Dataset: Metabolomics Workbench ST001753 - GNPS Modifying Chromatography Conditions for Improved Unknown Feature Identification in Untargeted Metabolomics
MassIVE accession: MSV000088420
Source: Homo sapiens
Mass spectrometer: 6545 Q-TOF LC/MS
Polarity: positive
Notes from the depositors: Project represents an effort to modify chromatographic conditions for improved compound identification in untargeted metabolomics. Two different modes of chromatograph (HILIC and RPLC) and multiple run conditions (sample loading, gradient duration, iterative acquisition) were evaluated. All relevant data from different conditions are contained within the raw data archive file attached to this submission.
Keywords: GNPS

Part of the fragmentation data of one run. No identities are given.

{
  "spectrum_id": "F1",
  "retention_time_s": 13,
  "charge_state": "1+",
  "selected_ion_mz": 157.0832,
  "ions": [[46.029, 40], [51.941, 35], [52.948, 47], [53.939, 33], [54.948, 42], [56.942, 31], [92.965, 31], [96.936, 100], [96.962, 37], [138.949, 32]]
}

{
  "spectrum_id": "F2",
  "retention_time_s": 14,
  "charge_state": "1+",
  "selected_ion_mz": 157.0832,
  "ions": [[52.948, 31], [53.939, 38], [54.946, 58], [56.966, 36], [70.941, 33], [83.928, 100], [92.945, 32], [96.937, 54], [108.959, 28], [120.954, 35]]
}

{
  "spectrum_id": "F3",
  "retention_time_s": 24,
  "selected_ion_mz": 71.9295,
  "ions": [[42.036, 13], [43.952, 14], [44.013, 6], [44.024, 2], [44.050, 38], [55.054, 11], [55.107, 4], [55.935, 97], [55.955, 13], [71.930, 100]]
}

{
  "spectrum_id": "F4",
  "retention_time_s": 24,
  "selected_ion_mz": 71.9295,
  "ions": [[40.083, 3], [43.953, 12], [44.050, 38], [55.935, 98], [55.956, 11], [57.056, 28], [71.929, 100]]
}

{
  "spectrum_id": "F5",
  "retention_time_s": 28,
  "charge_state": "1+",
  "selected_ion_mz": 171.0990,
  "ions": [[53.949, 46], [72.937, 30], [93.976, 36], [94.975, 30], [96.939, 55], [97.938, 100], [98.945, 28], [124.895, 47], [124.918, 46], [154.073, 29]]
}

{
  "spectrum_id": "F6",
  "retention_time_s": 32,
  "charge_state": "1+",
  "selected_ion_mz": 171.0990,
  "ions": [[69.069, 66], [80.945, 80], [83.942, 79], [83.950, 75], [93.975, 49], [95.976, 37], [97.939, 100], [124.918, 49], [124.945, 54], [171.099, 47]]
}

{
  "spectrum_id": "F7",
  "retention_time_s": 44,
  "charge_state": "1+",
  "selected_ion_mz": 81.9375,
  "ions": [[41.038, 35], [67.017, 100], [68.452, 90]]
}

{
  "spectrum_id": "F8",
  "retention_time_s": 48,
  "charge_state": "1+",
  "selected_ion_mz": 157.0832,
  "ions": [[40.971, 38], [56.965, 34], [68.980, 40], [82.948, 100], [82.961, 47], [84.959, 67], [112.899, 50], [112.971, 39], [113.043, 41], [126.937, 26]]
}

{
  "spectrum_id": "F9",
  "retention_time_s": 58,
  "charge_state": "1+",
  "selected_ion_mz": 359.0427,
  "ions": [[126.973, 6], [160.035, 8], [199.991, 25], [204.022, 11], [226.009, 5], [269.048, 62], [301.034, 13], [313.034, 5], [315.056, 5], [359.044, 100]]
}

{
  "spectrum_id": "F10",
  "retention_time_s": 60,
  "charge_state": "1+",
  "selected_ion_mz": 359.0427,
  "ions": [[132.003, 23], [134.019, 13], [191.038, 17], [199.989, 27], [269.047, 67], [270.052, 16], [271.061, 15], [301.035, 30], [315.050, 23], [359.042, 100]]
}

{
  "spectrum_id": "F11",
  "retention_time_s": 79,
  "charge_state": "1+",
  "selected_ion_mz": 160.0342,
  "ions": [[83.049, 22], [116.045, 100], [116.092, 3], [160.034, 60]]
}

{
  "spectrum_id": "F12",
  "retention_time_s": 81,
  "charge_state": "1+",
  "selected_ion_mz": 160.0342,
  "ions": [[60.080, 63], [83.047, 10], [85.014, 65], [85.055, 3], [93.902, 9], [116.046, 100], [160.033, 97]]
}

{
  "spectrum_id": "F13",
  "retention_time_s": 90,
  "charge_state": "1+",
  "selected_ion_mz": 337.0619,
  "ions": [[132.003, 13], [138.052, 7], [146.019, 5], [175.044, 6], [203.076, 21], [204.024, 35], [233.050, 9], [247.066, 8], [279.056, 22], [337.061, 100]]
}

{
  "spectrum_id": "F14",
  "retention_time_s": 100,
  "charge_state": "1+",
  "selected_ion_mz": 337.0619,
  "ions": [[132.001, 12], [138.050, 6], [146.016, 6], [203.074, 21], [204.021, 34], [217.053, 7], [233.048, 9], [247.062, 8], [279.053, 22], [337.059, 100]]
}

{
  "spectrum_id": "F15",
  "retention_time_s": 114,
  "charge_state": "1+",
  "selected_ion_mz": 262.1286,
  "ions": [[72.073, 88], [84.072, 37], [97.019, 23], [102.082, 17], [118.077, 21], [127.030, 17], [130.076, 23], [198.101, 47], [216.112, 100], [244.107, 47]]
}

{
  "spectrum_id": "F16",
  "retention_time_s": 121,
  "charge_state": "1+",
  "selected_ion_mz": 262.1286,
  "ions": [[72.074, 78], [84.073, 34], [85.020, 27], [87.024, 20], [97.020, 17], [118.077, 26], [130.077, 24], [198.102, 31], [216.113, 100], [244.108, 34]]
}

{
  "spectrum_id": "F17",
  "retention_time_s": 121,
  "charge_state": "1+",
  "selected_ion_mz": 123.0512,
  "ions": [[51.017, 5], [53.032, 5], [67.047, 6], [77.031, 100], [78.026, 18], [80.042, 60], [95.041, 38], [96.036, 3], [106.021, 3]]
}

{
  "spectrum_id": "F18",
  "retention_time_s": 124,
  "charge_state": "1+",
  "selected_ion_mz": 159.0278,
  "ions": [[41.033, 8], [43.050, 21], [58.048, 17], [58.059, 11], [60.040, 55], [70.060, 100], [72.075, 26], [98.968, 16], [98.980, 29], [102.049, 25]]
}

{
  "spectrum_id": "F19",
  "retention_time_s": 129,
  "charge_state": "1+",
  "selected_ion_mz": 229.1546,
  "ions": [[58.061, 12], [59.068, 5], [60.076, 31], [70.061, 78], [98.055, 3], [114.049, 12], [124.070, 8], [126.085, 3], [142.080, 100], [170.075, 4]]
}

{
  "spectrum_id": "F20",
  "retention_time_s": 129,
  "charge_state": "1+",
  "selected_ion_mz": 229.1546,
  "ions": [[58.061, 18], [59.069, 4], [60.077, 28], [68.045, 3], [70.061, 98], [114.050, 12], [114.086, 6], [124.069, 9], [142.080, 100], [170.075, 9]]
}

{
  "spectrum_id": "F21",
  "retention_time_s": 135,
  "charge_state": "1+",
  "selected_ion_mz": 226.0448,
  "ions": [[81.029, 2], [86.091, 32], [97.023, 24], [112.041, 11], [118.990, 100], [119.027, 2], [149.067, 6], [165.087, 5], [170.082, 3]]
}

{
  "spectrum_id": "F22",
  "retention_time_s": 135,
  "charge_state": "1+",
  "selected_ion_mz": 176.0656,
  "ions": [[53.034, 100], [70.059, 87], [70.086, 20], [71.065, 21], [76.043, 13], [115.038, 46], [119.064, 49], [120.005, 36], [131.056, 65], [148.080, 16]]
}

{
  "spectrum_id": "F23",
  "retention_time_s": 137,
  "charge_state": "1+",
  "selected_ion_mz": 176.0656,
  "ions": [[58.062, 100], [62.977, 68], [70.058, 37], [71.065, 27], [74.001, 14], [112.082, 17], [121.069, 37], [131.060, 39], [133.043, 31], [159.057, 55]]
}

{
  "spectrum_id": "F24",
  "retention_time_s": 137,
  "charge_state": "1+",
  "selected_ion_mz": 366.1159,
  "ions": [[143.026, 13], [201.054, 12], [202.063, 9], [204.057, 15], [246.067, 37], [286.097, 10], [304.109, 7], [322.118, 7], [348.099, 10], [366.111, 100]]
}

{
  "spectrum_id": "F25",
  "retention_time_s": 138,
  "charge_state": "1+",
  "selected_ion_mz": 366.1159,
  "ions": [[143.026, 43], [201.055, 32], [202.064, 19], [204.056, 37], [246.067, 100], [268.086, 11], [286.100, 26], [304.110, 18], [330.088, 24], [348.099, 34]]
}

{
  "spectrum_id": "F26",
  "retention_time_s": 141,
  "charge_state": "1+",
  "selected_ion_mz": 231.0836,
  "ions": [[70.061, 100], [71.065, 29], [84.077, 93], [98.983, 23], [102.039, 26], [115.052, 27], [142.083, 46], [142.117, 28], [143.084, 51], [144.088, 45]]
}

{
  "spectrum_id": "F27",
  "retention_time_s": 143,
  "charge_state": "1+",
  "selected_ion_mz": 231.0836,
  "ions": [[44.046, 37], [59.065, 39], [61.082, 37], [71.066, 49], [84.077, 89], [98.055, 33], [130.079, 35], [142.081, 45], [143.086, 49], [144.087, 100]]
}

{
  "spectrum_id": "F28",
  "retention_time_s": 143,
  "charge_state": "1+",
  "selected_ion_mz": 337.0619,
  "ions": [[131.999, 30], [138.049, 21], [146.014, 25], [175.039, 17], [178.002, 15], [203.071, 53], [204.019, 100], [233.045, 22], [247.058, 24], [279.051, 69]]
}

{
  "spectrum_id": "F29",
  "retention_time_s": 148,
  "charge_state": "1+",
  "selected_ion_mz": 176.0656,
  "ions": [[60.078, 9], [61.049, 44], [70.063, 23], [71.066, 11], [84.041, 28], [118.058, 7], [130.069, 30], [133.063, 19], [148.086, 17], [176.063, 100]]
}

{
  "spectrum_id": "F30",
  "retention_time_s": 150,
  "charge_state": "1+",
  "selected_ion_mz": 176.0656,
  "ions": [[55.053, 93], [61.055, 36], [70.064, 46], [81.043, 46], [84.042, 37], [85.046, 100], [86.003, 28], [87.023, 63], [112.017, 40], [176.062, 60]]
}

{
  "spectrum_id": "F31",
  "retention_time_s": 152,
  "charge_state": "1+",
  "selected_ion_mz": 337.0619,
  "ions": [[132.002, 7], [138.051, 11], [175.043, 6], [203.075, 24], [204.023, 43], [217.053, 7], [233.049, 5], [247.063, 8], [279.054, 23], [337.059, 100]]
}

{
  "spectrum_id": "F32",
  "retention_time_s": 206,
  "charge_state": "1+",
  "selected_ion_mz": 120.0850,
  "ions": [[42.024, 4], [77.027, 53], [91.042, 24], [93.057, 13], [102.033, 2], [103.043, 100]]
}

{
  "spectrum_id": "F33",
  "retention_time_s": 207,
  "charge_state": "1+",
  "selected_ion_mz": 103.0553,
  "ions": [[51.012, 11], [77.026, 100]]
}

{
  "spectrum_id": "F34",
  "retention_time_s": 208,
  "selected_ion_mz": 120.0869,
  "ions": [[42.024, 3], [77.027, 54], [91.041, 25], [93.057, 13], [102.033, 2], [103.042, 100]]
}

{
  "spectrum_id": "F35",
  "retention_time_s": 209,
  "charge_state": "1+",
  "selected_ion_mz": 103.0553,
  "ions": [[51.013, 11], [77.027, 100]]
}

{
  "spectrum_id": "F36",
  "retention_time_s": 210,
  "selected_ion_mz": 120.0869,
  "ions": [[42.024, 4], [77.027, 54], [91.042, 24], [93.057, 13], [102.033, 2], [103.042, 100], [118.051, 2]]
}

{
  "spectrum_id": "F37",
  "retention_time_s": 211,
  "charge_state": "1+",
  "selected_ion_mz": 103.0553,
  "ions": [[51.012, 11], [77.026, 100]]
}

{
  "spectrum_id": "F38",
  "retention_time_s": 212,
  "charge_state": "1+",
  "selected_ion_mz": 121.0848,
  "ions": [[42.024, 2], [77.026, 18], [78.030, 29], [91.041, 6], [92.044, 15], [93.056, 3], [94.060, 7], [103.040, 10], [104.044, 100]]
}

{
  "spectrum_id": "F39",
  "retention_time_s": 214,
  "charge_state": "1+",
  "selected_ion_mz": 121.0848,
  "ions": [[42.024, 3], [77.026, 21], [78.030, 30], [91.041, 6], [92.045, 16], [93.057, 2], [94.060, 8], [103.040, 10], [104.044, 100]]
}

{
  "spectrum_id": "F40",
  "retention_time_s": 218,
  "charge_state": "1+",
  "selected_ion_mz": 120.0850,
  "ions": [[42.025, 3], [77.027, 41], [91.042, 18], [93.058, 9], [103.042, 100]]
}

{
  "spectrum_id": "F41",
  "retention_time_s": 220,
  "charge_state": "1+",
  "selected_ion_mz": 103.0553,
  "ions": [[51.020, 13], [77.035, 100]]
}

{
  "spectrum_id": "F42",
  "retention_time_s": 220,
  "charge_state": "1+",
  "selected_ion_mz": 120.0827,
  "ions": [[42.031, 3], [77.035, 37], [91.050, 18], [93.065, 10], [102.042, 2], [103.050, 100]]
}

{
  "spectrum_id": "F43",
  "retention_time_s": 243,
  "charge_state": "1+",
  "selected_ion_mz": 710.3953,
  "ions": [[114.001, 7], [256.100, 8], [486.545, 6], [496.325, 6], [497.135, 8], [577.251, 7], [603.241, 8], [603.760, 11], [653.121, 11], [710.395, 100]]
}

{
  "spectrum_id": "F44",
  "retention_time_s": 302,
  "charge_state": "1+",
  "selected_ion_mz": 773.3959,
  "ions": [[275.208, 2], [584.854, 2], [585.410, 3], [679.373, 2], [710.291, 2], [710.499, 2], [726.601, 3], [741.940, 2], [767.375, 4], [773.392, 100]]
}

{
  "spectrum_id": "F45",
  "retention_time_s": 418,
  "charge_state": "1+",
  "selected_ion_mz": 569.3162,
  "ions": [[61.009, 1], [70.064, 2], [86.095, 2], [150.100, 3], [175.113, 1], [178.094, 2], [293.088, 1], [364.172, 1], [546.796, 1], [569.312, 100]]
}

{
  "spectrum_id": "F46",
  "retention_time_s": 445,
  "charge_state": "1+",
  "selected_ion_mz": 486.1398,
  "ions": [[86.095, 5], [100.111, 3], [175.131, 3], [222.086, 4], [250.082, 3], [292.093, 19], [298.140, 3], [310.106, 100], [311.102, 8], [486.137, 70]]
}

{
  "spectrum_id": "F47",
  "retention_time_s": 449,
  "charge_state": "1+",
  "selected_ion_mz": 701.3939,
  "ions": [[61.048, 5], [70.065, 5], [71.069, 5], [554.790, 5], [568.691, 5], [615.325, 5], [634.603, 5], [638.350, 5], [692.395, 6], [701.393, 100]]
}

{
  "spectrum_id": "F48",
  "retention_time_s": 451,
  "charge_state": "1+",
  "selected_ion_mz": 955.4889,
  "ions": [[719.868, 33], [729.850, 34], [730.354, 48], [858.193, 28], [858.686, 43], [859.195, 33], [882.193, 75], [882.441, 54], [922.914, 22], [955.479, 100]]
}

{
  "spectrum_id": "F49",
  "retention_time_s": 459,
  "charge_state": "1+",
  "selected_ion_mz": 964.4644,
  "ions": [[407.228, 2], [411.186, 2], [558.237, 4], [671.324, 13], [794.363, 2], [799.382, 15], [800.378, 2], [823.409, 2], [946.455, 2], [964.460, 100]]
}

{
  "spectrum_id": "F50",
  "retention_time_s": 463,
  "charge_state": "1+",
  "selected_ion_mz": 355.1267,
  "ions": [[70.065, 5], [84.081, 6], [185.067, 6], [190.059, 5], [227.077, 9], [255.109, 6], [275.145, 20], [279.108, 39], [323.097, 100], [355.125, 20]]
}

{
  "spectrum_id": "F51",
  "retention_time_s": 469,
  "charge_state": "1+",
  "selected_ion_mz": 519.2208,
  "ions": [[86.095, 15], [145.063, 3], [147.111, 3], [173.127, 3], [199.019, 19], [245.183, 3], [343.113, 3], [343.185, 100], [344.187, 13], [519.219, 51]]
}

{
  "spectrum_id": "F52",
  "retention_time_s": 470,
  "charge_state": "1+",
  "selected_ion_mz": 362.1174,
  "ions": [[120.079, 14], [149.069, 61], [150.090, 96], [151.097, 21], [166.084, 17], [168.100, 61], [195.020, 33], [214.051, 28], [298.153, 70], [362.115, 100]]
}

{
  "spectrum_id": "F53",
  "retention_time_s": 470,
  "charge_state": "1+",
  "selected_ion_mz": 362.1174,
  "ions": [[120.079, 12], [149.069, 60], [150.090, 100], [151.097, 26], [166.084, 18], [168.100, 63], [195.020, 29], [214.051, 28], [298.153, 69], [362.115, 98]]
}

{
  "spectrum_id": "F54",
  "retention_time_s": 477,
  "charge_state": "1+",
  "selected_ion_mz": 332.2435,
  "ions": [[60.079, 20], [85.026, 100], [103.037, 3], [135.115, 5], [145.047, 11], [153.125, 8], [205.094, 4], [255.156, 4], [273.166, 3], [332.240, 52]]
}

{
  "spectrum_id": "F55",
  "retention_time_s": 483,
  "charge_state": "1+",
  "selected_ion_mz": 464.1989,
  "ions": [[137.058, 3], [203.069, 21], [288.158, 100], [289.161, 8], [297.121, 21]]
}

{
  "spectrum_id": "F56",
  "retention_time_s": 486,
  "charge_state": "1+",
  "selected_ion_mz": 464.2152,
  "ions": [[203.069, 7], [210.088, 1], [288.158, 31], [289.161, 3], [297.122, 29], [298.124, 2], [343.128, 3], [404.195, 3], [446.202, 2], [464.217, 100]]
}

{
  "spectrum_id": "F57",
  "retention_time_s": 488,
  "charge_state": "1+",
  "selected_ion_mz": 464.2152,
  "ions": [[84.081, 2], [203.069, 24], [288.158, 100], [289.154, 7], [297.123, 9], [464.215, 33]]
}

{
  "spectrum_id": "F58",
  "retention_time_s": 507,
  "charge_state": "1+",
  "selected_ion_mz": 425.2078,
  "ions": [[71.010, 10], [123.038, 15], [123.076, 22], [191.104, 11], [197.110, 14], [237.106, 11], [237.142, 13], [343.176, 11], [351.166, 39], [425.210, 100]]
}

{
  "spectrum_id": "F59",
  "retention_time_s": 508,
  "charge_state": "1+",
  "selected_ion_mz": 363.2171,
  "ions": [[97.061, 22], [121.061, 100], [267.170, 29], [269.185, 22], [291.170, 16], [297.180, 17], [309.180, 40], [327.191, 45], [345.202, 19], [363.212, 85]]
}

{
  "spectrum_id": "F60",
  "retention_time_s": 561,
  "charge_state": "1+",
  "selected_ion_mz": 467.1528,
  "ions": [[67.052, 6], [71.045, 8], [83.082, 6], [195.094, 6], [228.142, 6], [291.115, 100], [292.117, 6], [295.142, 5], [338.249, 8], [467.147, 30]]
}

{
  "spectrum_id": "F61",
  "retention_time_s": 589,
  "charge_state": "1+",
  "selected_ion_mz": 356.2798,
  "ions": [[60.079, 16], [83.083, 5], [85.026, 100], [97.099, 13], [111.114, 4], [144.099, 4], [177.160, 4], [195.171, 4], [297.202, 15], [356.275, 52]]
}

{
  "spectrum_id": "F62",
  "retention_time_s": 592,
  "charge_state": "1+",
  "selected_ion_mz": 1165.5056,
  "ions": [[583.253, 100], [584.257, 11], [1074.181, 5], [1081.798, 5], [1092.796, 5], [1105.117, 5], [1115.443, 5], [1134.023, 5], [1162.154, 5], [1165.499, 22]]
}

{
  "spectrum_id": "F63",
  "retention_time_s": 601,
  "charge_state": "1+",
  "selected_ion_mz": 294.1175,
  "ions": [[103.054, 70], [117.070, 5], [206.096, 19], [234.091, 43], [276.102, 100]]
}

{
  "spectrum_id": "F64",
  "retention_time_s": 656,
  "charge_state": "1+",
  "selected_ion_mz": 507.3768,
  "ions": [[181.017, 12], [199.026, 34], [217.036, 23], [221.167, 11], [245.235, 11], [331.267, 100], [475.301, 12], [475.358, 50], [489.317, 16], [507.377, 92]]
}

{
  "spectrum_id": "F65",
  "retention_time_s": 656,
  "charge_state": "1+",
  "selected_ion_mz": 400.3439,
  "ions": [[60.088, 12], [85.036, 100], [144.109, 3], [239.244, 4], [341.276, 12], [400.350, 81]]
}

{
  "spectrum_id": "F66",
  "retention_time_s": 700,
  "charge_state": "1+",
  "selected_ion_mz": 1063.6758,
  "ions": [[86.096, 1], [104.107, 6], [184.072, 3], [520.340, 12], [521.342, 1], [544.339, 12], [545.342, 1], [623.439, 1], [647.440, 1], [1063.674, 100]]
}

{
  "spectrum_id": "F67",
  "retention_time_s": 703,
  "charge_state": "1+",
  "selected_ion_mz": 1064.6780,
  "ions": [[184.073, 11], [496.335, 4], [497.341, 4], [518.321, 5], [520.343, 6], [521.343, 4], [544.339, 4], [546.353, 4], [569.343, 3], [1064.672, 100]]
}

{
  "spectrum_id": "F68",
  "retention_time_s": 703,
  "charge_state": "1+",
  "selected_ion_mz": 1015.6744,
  "ions": [[86.097, 1], [104.107, 2], [184.073, 9], [496.339, 9], [497.342, 1], [520.338, 11], [521.342, 1], [599.437, 1], [1015.672, 100]]
}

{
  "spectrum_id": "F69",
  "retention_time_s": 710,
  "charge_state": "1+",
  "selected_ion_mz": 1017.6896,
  "ions": [[104.107, 5], [184.073, 12], [478.328, 1], [496.339, 12], [497.340, 1], [510.356, 1], [522.352, 12], [625.457, 1], [679.392, 1], [1017.687, 100]]
}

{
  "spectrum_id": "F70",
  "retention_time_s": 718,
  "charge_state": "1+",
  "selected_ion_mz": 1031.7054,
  "ions": [[104.107, 6], [184.072, 3], [504.345, 1], [510.355, 12], [511.357, 1], [522.354, 12], [523.356, 1], [613.454, 1], [625.453, 1], [1031.704, 100]]
}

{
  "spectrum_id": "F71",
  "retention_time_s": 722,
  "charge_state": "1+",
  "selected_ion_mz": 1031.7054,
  "ions": [[104.107, 6], [184.072, 4], [492.346, 1], [504.342, 1], [510.354, 11], [522.354, 11], [523.355, 1], [613.452, 1], [625.453, 1], [1031.703, 100]]
}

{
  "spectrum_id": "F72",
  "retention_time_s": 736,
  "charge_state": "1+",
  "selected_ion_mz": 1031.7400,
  "ions": [[86.095, 2], [104.106, 9], [508.375, 30], [524.369, 12], [525.371, 6], [546.351, 9], [547.356, 5], [548.359, 3], [611.479, 2], [1031.736, 100]]
}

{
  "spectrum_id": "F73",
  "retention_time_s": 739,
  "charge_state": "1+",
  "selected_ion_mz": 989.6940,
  "ions": [[104.108, 46], [184.075, 18], [300.146, 29], [468.333, 20], [518.323, 19], [518.350, 23], [522.367, 18], [524.369, 100], [543.323, 23], [546.356, 54]]
}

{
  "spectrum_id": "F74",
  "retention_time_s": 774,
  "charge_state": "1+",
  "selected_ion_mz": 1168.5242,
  "ions": [[299.138, 4], [571.255, 4], [583.253, 82], [584.256, 100], [585.266, 8], [869.383, 7], [870.387, 24], [1168.515, 31]]
}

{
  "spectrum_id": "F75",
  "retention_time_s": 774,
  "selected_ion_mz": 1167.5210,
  "ions": [[583.254, 100], [584.260, 11], [869.385, 16], [870.383, 2], [1167.513, 22]]
}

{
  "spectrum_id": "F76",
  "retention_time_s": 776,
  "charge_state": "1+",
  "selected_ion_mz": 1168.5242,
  "ions": [[86.096, 8], [93.964, 9], [300.141, 10], [538.417, 9], [583.254, 69], [584.253, 100], [808.568, 9], [869.372, 13], [870.383, 34], [1168.517, 66]]
}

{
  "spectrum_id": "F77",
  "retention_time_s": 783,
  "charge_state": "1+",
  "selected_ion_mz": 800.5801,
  "ions": [[184.073, 55], [185.075, 3], [782.569, 100], [783.572, 10], [800.578, 6]]
}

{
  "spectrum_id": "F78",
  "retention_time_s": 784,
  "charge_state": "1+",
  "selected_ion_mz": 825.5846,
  "ions": [[184.073, 62], [185.076, 8], [807.572, 100], [808.576, 8], [825.581, 14]]
}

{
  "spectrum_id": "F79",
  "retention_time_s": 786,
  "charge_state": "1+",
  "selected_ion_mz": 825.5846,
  "ions": [[184.073, 62], [185.076, 7], [807.572, 100], [808.578, 13], [825.578, 13]]
}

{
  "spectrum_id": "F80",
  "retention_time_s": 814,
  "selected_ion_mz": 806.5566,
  "ions": [[59.073, 8], [184.073, 100], [222.088, 4], [537.342, 6], [650.436, 3], [660.457, 3], [661.467, 75], [662.471, 10], [706.466, 4], [806.556, 16]]
}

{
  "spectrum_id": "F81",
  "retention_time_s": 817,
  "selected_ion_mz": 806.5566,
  "ions": [[59.073, 21], [184.072, 100], [185.076, 10], [222.087, 7], [537.341, 20], [606.411, 6], [621.436, 7], [650.438, 7], [661.467, 10], [806.558, 57]]
}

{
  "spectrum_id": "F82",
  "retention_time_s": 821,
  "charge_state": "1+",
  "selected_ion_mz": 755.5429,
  "ions": [[184.073, 89], [185.076, 19], [696.453, 3], [755.539, 100]]
}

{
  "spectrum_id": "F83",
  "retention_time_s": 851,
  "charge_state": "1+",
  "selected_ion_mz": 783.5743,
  "ions": [[46.067, 8], [104.106, 2], [184.072, 79], [185.078, 16], [664.435, 4], [783.571, 100]]
}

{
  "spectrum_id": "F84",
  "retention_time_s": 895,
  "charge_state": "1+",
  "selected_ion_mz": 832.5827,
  "ions": [[649.517, 9], [773.493, 22], [773.702, 37], [774.495, 5], [832.573, 100]]
}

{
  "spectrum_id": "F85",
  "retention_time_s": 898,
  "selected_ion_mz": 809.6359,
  "ions": [[146.980, 4], [184.073, 100], [626.519, 3], [750.511, 5]]
}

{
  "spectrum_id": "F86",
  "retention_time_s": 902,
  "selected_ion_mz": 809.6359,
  "ions": [[86.096, 3], [146.981, 2], [184.073, 100], [750.511, 4]]
}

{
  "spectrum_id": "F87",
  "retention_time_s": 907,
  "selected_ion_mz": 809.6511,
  "ions": [[146.982, 2], [184.073, 100], [185.077, 2], [750.511, 3], [809.650, 36]]
}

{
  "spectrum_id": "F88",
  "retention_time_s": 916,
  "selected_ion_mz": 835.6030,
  "ions": [[86.097, 2], [124.999, 1], [146.981, 3], [184.073, 50], [630.552, 2], [652.540, 5], [776.528, 9], [835.601, 100]]
}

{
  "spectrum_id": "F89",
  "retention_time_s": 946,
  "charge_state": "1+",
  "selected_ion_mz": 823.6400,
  "ions": [[184.072, 96], [185.075, 13], [823.639, 100]]
}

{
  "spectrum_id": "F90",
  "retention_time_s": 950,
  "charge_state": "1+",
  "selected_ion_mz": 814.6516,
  "ions": [[86.096, 3], [184.072, 100], [185.077, 10], [186.077, 7]]
}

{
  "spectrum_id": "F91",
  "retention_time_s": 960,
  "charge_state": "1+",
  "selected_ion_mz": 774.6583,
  "ions": [[184.073, 100], [185.076, 13], [774.656, 43]]
}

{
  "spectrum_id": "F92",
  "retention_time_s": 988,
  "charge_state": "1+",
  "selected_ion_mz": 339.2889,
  "ions": [[57.033, 52], [69.070, 95], [81.070, 69], [83.086, 100], [93.069, 54], [97.101, 57], [109.101, 50], [121.101, 59], [135.116, 60], [339.286, 71]]
}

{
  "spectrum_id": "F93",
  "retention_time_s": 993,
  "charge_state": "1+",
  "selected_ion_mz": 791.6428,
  "ions": [[184.073, 87], [184.779, 2], [185.072, 14], [186.076, 10], [592.575, 3], [698.235, 3], [791.636, 100]]
}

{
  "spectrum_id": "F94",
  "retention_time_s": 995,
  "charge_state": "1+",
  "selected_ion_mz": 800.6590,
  "ions": [[184.072, 100], [185.079, 10], [367.162, 2], [800.660, 66]]
}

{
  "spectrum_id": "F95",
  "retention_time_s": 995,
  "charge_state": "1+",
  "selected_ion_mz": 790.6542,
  "ions": [[184.073, 100], [185.076, 21], [186.076, 10]]
}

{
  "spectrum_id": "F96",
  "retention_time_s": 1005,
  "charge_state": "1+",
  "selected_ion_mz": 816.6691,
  "ions": [[184.073, 100], [185.076, 7], [186.077, 4]]
}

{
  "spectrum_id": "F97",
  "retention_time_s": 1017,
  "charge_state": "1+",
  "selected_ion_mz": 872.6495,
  "ions": [[86.098, 3], [113.129, 1], [689.591, 1], [743.522, 1], [746.657, 1], [813.580, 14], [814.569, 2], [849.634, 2], [850.126, 2], [872.649, 100]]
}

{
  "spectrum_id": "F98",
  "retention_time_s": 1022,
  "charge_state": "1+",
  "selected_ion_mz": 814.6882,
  "ions": [[184.073, 100], [185.076, 12], [814.687, 49]]
}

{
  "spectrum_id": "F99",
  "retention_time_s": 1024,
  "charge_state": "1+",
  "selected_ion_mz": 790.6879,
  "ions": [[184.073, 100], [185.076, 16], [790.688, 57]]
}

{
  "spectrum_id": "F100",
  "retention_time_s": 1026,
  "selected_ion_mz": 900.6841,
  "ions": [[184.073, 61], [571.471, 2], [617.377, 2], [841.580, 3], [900.682, 100]]
}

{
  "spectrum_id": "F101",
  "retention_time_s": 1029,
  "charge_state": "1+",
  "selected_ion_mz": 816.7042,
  "ions": [[184.072, 100], [185.076, 14], [816.702, 60]]
}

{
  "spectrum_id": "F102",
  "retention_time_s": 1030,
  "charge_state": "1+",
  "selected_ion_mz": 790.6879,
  "ions": [[85.099, 3], [86.097, 3], [104.106, 4], [184.073, 100], [185.076, 16], [540.436, 3], [790.685, 56]]
}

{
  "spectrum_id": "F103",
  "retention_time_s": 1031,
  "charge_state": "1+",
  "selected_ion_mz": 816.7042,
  "ions": [[184.073, 100], [185.076, 12], [816.702, 63]]
}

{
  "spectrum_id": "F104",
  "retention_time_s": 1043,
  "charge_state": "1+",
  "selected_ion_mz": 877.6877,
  "ions": [[86.097, 1], [184.072, 64], [185.075, 5], [877.685, 100]]
}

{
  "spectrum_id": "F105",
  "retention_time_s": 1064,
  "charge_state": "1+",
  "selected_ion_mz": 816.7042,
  "ions": [[184.073, 100], [185.076, 13], [816.703, 57]]
}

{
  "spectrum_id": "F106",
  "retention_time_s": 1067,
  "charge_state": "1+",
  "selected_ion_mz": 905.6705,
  "ions": [[778.602, 6], [837.678, 100], [838.683, 23], [870.719, 5], [905.670, 30]]
}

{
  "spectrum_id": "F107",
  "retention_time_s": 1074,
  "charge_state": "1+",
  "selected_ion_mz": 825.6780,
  "ions": [[101.096, 4], [184.068, 25], [766.561, 13], [766.601, 13], [766.871, 5], [771.589, 4], [779.947, 4], [808.684, 8], [814.508, 7], [825.671, 100]]
}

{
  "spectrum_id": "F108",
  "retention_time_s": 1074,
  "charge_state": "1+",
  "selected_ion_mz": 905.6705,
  "ions": [[574.310, 2], [623.461, 3], [654.605, 2], [778.610, 10], [837.525, 2], [837.681, 100], [838.682, 17], [839.688, 3], [865.590, 3], [905.665, 15]]
}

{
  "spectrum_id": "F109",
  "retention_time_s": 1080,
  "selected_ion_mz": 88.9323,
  "ions": [[71.930, 100], [72.937, 57], [88.931, 11]]
}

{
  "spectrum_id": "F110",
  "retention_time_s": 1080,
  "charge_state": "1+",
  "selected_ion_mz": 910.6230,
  "ions": [[104.108, 8], [362.093, 4], [626.378, 15], [672.394, 10], [766.982, 4], [767.036, 4], [837.680, 5], [838.679, 4], [864.620, 4], [910.623, 100]]
}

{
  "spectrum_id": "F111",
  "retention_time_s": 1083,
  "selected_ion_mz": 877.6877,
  "ions": [[166.062, 3], [184.073, 76], [185.074, 7], [492.380, 2], [527.337, 3], [837.681, 3], [854.148, 5], [854.650, 11], [855.147, 6], [877.683, 100]]
}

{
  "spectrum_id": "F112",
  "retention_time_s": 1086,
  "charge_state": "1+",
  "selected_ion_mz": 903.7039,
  "ions": [[184.072, 58], [185.076, 5], [274.185, 1], [573.483, 1], [835.659, 1], [868.700, 2], [903.701, 100]]
}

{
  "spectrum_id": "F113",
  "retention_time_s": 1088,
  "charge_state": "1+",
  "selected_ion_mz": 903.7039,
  "ions": [[86.095, 2], [184.072, 66], [185.075, 8], [868.714, 2], [903.700, 100]]
}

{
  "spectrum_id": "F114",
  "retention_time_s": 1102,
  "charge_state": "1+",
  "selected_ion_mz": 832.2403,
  "ions": [[184.072, 6], [207.031, 16], [221.084, 36], [281.049, 35], [355.068, 100], [356.070, 18], [415.036, 7], [429.085, 13], [503.106, 20], [832.238, 76]]
}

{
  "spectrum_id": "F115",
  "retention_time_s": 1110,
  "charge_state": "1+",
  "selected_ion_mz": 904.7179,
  "ions": [[125.000, 2], [184.072, 79], [575.498, 4], [587.467, 2], [589.481, 3], [613.477, 6], [837.676, 4], [851.710, 2], [887.734, 2], [904.713, 100]]
}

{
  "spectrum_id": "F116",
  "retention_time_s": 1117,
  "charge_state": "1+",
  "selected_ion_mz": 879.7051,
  "ions": [[184.073, 56], [185.077, 8], [879.702, 100]]
}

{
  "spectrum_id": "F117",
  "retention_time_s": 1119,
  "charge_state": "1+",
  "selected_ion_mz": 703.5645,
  "ions": [[147.113, 1], [184.072, 13], [233.225, 1], [317.204, 1], [335.218, 6], [369.351, 2], [435.276, 1], [447.350, 1], [475.379, 1], [703.562, 100]]
}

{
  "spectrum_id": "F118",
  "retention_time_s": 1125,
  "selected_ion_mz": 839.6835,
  "ions": [[86.095, 1], [87.100, 1], [319.224, 1], [561.355, 1], [639.491, 1], [656.624, 2], [780.622, 10], [781.630, 2], [821.649, 1], [839.684, 100]]
}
